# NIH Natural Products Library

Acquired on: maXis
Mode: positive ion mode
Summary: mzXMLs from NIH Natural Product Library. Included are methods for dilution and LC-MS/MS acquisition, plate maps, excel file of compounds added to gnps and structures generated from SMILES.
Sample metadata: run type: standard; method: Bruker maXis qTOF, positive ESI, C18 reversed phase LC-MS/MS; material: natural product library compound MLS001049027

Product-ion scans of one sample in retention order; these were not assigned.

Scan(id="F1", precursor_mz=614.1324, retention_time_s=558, ms2=[(240.961, 999), (162.936, 369), (216.980, 365), (249.971, 332), (409.145, 282), (222.953, 240), (194.961, 232), (216.096, 224), (180.949, 216), (143.948, 203), (194.766, 203), (233.016, 203), (181.043, 199), (231.000, 199)])

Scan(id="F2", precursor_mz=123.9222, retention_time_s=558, ms2=[(107.073, 999), (106.066, 652), (122.107, 347), (108.075, 257), (120.077, 215)])

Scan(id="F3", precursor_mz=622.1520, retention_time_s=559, ms2=[(242.963, 999), (579.333, 894), (409.150, 886), (411.147, 837), (333.116, 739), (182.941, 658), (580.346, 642), (602.365, 577), (601.954, 512), (169.937, 487), (197.056, 487), (373.305, 471), (578.326, 471), (240.962, 414)])

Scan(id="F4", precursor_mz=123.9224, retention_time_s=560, ms2=[(106.071, 999), (122.080, 547), (107.078, 400), (108.201, 168)])

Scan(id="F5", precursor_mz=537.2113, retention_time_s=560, ms2=[(513.802, 999), (202.967, 815), (238.978, 799), (226.895, 784), (389.838, 784), (198.986, 769), (532.768, 738), (328.979, 692), (504.810, 676), (135.004, 661), (239.982, 661), (374.162, 646), (457.905, 630), (535.256, 630)])

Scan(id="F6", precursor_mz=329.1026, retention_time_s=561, ms2=[(180.943, 999), (166.932, 893), (171.817, 819), (160.929, 723), (216.972, 701), (230.997, 691), (131.003, 638), (226.997, 617), (185.060, 606), (127.004, 574), (159.008, 563), (165.020, 521), (183.054, 521), (134.939, 510)])

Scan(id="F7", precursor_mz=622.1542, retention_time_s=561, ms2=[(242.956, 999), (577.337, 865), (240.957, 844), (411.143, 639), (537.395, 628), (313.190, 556), (232.988, 525), (310.321, 525), (412.150, 505), (194.958, 474), (331.101, 474), (136.939, 443), (164.928, 422), (182.944, 422)])

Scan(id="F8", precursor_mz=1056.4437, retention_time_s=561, ms2=[(537.393, 999), (538.398, 814), (539.393, 432), (540.391, 137)])

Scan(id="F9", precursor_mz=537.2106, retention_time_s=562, ms2=[(216.982, 999), (201.969, 540), (253.929, 520), (162.979, 510), (166.064, 510), (529.524, 490), (370.202, 479), (236.988, 469), (211.041, 459), (353.796, 438), (403.188, 438), (492.754, 438), (535.601, 438), (510.729, 418)])

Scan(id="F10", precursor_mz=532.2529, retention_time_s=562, ms2=[(143.014, 999), (104.999, 363), (511.944, 298), (335.851, 268), (385.166, 239), (384.843, 224), (386.176, 209), (369.992, 204), (404.172, 204), (161.023, 199), (299.730, 189), (345.201, 179), (430.144, 174), (369.212, 169)])

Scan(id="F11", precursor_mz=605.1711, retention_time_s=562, ms2=[(537.398, 999), (208.985, 335), (160.926, 313), (447.765, 259), (559.132, 243), (318.842, 232), (538.380, 205), (162.929, 200), (581.101, 200), (370.797, 184), (448.861, 184), (538.428, 184), (250.969, 178), (599.363, 178)])

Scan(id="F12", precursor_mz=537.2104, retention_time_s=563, ms2=[(214.901, 999), (211.852, 729), (369.226, 729), (182.981, 688), (438.795, 675), (193.020, 648), (273.068, 634), (388.240, 634), (529.626, 634), (197.011, 621), (134.941, 607), (258.985, 607), (281.927, 607), (385.174, 607)])

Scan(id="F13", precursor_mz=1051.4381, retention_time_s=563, ms2=[(537.394, 999), (538.395, 402), (539.398, 132)])

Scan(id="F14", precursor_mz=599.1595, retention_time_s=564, ms2=[(144.962, 999), (385.169, 999), (216.983, 685), (162.975, 644), (234.994, 572), (578.677, 483), (313.150, 467), (431.682, 427), (404.199, 411), (233.228, 379), (345.950, 379), (257.935, 370), (405.182, 370), (360.152, 362)])

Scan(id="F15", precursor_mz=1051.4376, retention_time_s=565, ms2=[(537.395, 999), (538.398, 308), (539.395, 129)])

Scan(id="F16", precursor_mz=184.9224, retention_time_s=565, ms2=[(98.961, 999), (97.970, 876), (128.963, 554), (126.971, 500), (118.972, 445), (116.972, 417), (175.076, 397), (155.058, 383), (158.951, 315), (128.941, 308), (113.969, 301), (100.942, 294), (139.984, 294), (102.007, 287)])

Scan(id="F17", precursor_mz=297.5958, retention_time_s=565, ms2=[(158.930, 999), (234.994, 648), (159.976, 543), (216.991, 456), (262.878, 438), (223.137, 430), (128.984, 421), (156.895, 412), (180.987, 412), (167.909, 403), (103.983, 359), (193.945, 359), (115.904, 350), (214.913, 350)])

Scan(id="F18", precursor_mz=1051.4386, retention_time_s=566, ms2=[(537.396, 999), (538.395, 328), (539.398, 121)])

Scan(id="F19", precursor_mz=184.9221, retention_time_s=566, ms2=[(116.972, 999), (118.969, 898), (100.934, 640), (126.968, 609), (101.951, 562), (130.957, 500), (114.956, 476), (145.928, 437), (155.065, 414), (115.968, 406), (98.961, 390), (113.960, 367), (116.954, 343), (128.965, 328)])

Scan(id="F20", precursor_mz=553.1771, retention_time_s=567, ms2=[(232.929, 999), (250.934, 841), (500.010, 620), (412.846, 599), (438.899, 579), (507.268, 568), (258.952, 547), (360.152, 526), (545.969, 515), (369.951, 505), (429.803, 505), (477.266, 505), (427.791, 494), (273.954, 473)])

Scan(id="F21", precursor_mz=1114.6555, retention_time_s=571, ms2=[(194.034, 999), (196.029, 280), (578.255, 115), (197.033, 105), (107.967, 98), (195.049, 98), (139.071, 92), (176.021, 88), (130.985, 86), (131.911, 71), (306.884, 61), (1031.695, 61), (192.012, 59), (919.715, 52)])

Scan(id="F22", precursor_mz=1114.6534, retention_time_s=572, ms2=[(194.036, 999), (196.031, 519), (195.031, 227), (1087.226, 180), (936.526, 159), (164.869, 147), (1009.902, 127), (118.967, 121), (498.226, 121), (951.717, 106), (196.071, 103), (202.021, 100), (922.673, 100), (206.020, 94)])

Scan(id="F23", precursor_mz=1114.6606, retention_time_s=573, ms2=[(194.036, 999), (196.035, 384), (173.132, 123), (176.021, 123), (196.076, 123), (147.918, 115), (193.967, 115), (514.225, 110), (166.192, 108), (819.562, 105), (195.066, 103), (208.088, 103), (144.962, 100), (195.033, 100)])

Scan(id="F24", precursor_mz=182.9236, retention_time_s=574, ms2=[(97.968, 999), (118.943, 917), (116.974, 855), (129.056, 598), (123.156, 587), (101.952, 515), (160.906, 515), (119.047, 494), (126.965, 453), (146.999, 453), (167.071, 453), (95.972, 433), (99.933, 412), (176.820, 412)])

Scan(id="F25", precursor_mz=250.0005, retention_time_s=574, ms2=[(192.077, 999), (185.925, 936), (191.069, 852), (185.979, 515), (132.905, 463), (167.917, 452), (177.907, 442), (183.930, 442), (184.914, 421), (190.869, 421), (193.931, 410), (167.156, 400), (158.915, 379), (165.070, 379)])

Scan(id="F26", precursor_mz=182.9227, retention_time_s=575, ms2=[(97.970, 999), (130.969, 433), (116.972, 383), (128.943, 375), (115.981, 358), (141.947, 358), (98.966, 350), (99.931, 341), (115.966, 341), (130.950, 341), (126.971, 325), (141.964, 275), (134.948, 266), (100.932, 250)])

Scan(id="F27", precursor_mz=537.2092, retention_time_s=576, ms2=[(459.242, 999), (305.025, 982), (390.745, 982), (451.728, 849), (417.785, 766), (422.263, 733), (439.753, 716), (287.757, 699), (421.793, 666), (438.298, 666), (473.252, 649), (208.884, 583), (412.254, 549), (465.276, 549)])

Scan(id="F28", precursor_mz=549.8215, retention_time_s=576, ms2=[(115.958, 999), (517.733, 310), (397.732, 286), (440.818, 286), (401.787, 280), (316.802, 275), (495.905, 269), (274.227, 263), (417.317, 263), (384.738, 257), (421.822, 251), (331.971, 245), (469.083, 234), (431.156, 228)])

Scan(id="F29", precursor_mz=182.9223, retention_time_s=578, ms2=[(97.969, 999), (126.970, 493), (95.972, 329), (99.971, 329), (114.935, 301), (127.860, 287), (102.948, 280), (118.941, 280), (141.985, 267), (114.965, 253), (172.083, 253), (145.949, 246), (128.938, 240), (113.961, 171)])

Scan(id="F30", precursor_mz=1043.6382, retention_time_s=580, ms2=[(122.997, 999), (150.995, 458), (194.042, 391), (124.998, 366), (141.007, 341), (1032.435, 250), (802.507, 233), (999.524, 233), (922.020, 208), (1005.889, 175), (832.822, 166), (565.523, 125), (123.061, 83), (309.186, 42)])

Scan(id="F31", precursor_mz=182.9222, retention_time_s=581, ms2=[(97.972, 999), (101.946, 403), (118.941, 397), (98.935, 278), (130.960, 278), (116.969, 250), (113.962, 244), (118.960, 233), (131.973, 210), (98.966, 204), (128.972, 199), (140.967, 193), (115.977, 159), (100.928, 153)])

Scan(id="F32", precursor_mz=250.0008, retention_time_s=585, ms2=[(191.074, 999), (212.922, 641), (234.958, 622), (130.996, 528), (151.931, 490), (168.921, 471), (149.912, 443), (101.989, 434), (167.912, 434), (192.083, 424), (165.071, 415), (198.921, 415), (203.932, 415), (227.921, 415)])

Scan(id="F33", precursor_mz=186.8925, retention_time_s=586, ms2=[(116.972, 999), (126.966, 978), (168.928, 580), (177.862, 526), (116.926, 473), (118.962, 473), (169.923, 462), (121.961, 440), (133.891, 430), (148.941, 387), (118.936, 365), (100.934, 354), (143.075, 354), (101.940, 322)])

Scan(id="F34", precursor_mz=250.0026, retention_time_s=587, ms2=[(160.911, 999), (192.081, 858), (220.075, 584), (137.963, 490), (134.973, 481), (208.935, 481), (166.932, 443), (115.958, 424), (163.006, 424), (131.973, 405), (149.941, 386), (195.914, 386), (198.946, 386), (175.075, 377)])

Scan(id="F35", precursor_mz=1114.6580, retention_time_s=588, ms2=[(194.034, 999), (196.042, 358), (180.989, 185), (826.567, 150), (213.995, 144), (971.645, 140), (1072.477, 137), (105.124, 128), (877.593, 124), (195.044, 121), (183.919, 115), (204.020, 102), (169.009, 99), (107.965, 96)])

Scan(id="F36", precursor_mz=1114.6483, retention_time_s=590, ms2=[(194.033, 999), (196.030, 230), (148.977, 162), (323.196, 153), (192.106, 150), (191.990, 125), (197.030, 125), (170.149, 119), (171.856, 119), (195.038, 119), (1014.435, 119), (650.134, 99), (914.451, 88), (911.528, 85)])

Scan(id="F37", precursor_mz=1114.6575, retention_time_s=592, ms2=[(196.035, 999), (194.034, 979), (906.332, 326), (195.038, 313), (197.031, 313), (880.975, 306), (174.010, 300), (177.006, 246), (137.086, 240), (627.827, 213), (176.027, 206), (733.044, 200), (926.570, 200), (264.137, 153)])

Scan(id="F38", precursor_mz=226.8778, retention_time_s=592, ms2=[(117.937, 999), (118.969, 755), (181.960, 633), (105.934, 599), (138.964, 577), (179.914, 555), (169.957, 522), (103.946, 511), (128.949, 500), (111.978, 488), (142.978, 488), (179.981, 488), (174.986, 466), (162.904, 444)])

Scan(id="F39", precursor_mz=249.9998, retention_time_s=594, ms2=[(160.914, 999), (105.071, 762), (192.082, 737), (188.870, 625), (208.947, 625), (167.916, 599), (149.909, 562), (192.056, 550), (115.962, 537), (178.064, 537), (170.921, 512), (191.073, 512), (214.913, 512), (149.094, 500)])

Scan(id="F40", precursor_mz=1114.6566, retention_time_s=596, ms2=[(194.032, 999), (720.628, 350), (174.010, 270), (798.340, 264), (819.590, 253), (171.997, 235), (682.586, 235), (125.950, 224), (556.735, 224), (725.616, 218), (555.445, 195), (196.033, 190), (974.569, 190), (195.038, 184)])

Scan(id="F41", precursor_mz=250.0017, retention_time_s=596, ms2=[(192.081, 999), (167.921, 486), (223.934, 477), (169.788, 442), (220.078, 398), (177.916, 389), (186.933, 380), (202.069, 371), (120.044, 345), (132.083, 345), (188.908, 336), (115.953, 327), (234.949, 327), (130.998, 318)])

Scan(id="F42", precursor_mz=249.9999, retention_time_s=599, ms2=[(192.080, 999), (137.973, 449), (155.882, 415), (167.913, 398), (180.125, 398), (186.946, 398), (226.946, 390), (198.932, 381), (216.925, 356), (146.074, 347), (177.913, 330), (116.935, 313), (220.067, 313), (132.903, 305)])

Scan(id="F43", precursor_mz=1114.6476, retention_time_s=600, ms2=[(194.038, 999), (837.123, 538), (196.036, 377), (133.873, 369), (204.028, 369), (192.016, 338), (203.003, 330), (148.131, 292), (102.137, 238), (209.002, 223), (177.005, 207), (834.465, 207), (840.934, 184), (875.613, 184)])

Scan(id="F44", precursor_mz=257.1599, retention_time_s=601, ms2=[(171.963, 999), (132.910, 908), (178.922, 908), (183.909, 908), (216.863, 908), (165.900, 890), (167.916, 781), (158.925, 708), (148.904, 672), (248.949, 672), (205.917, 636), (216.931, 618), (101.948, 599), (161.910, 581)])
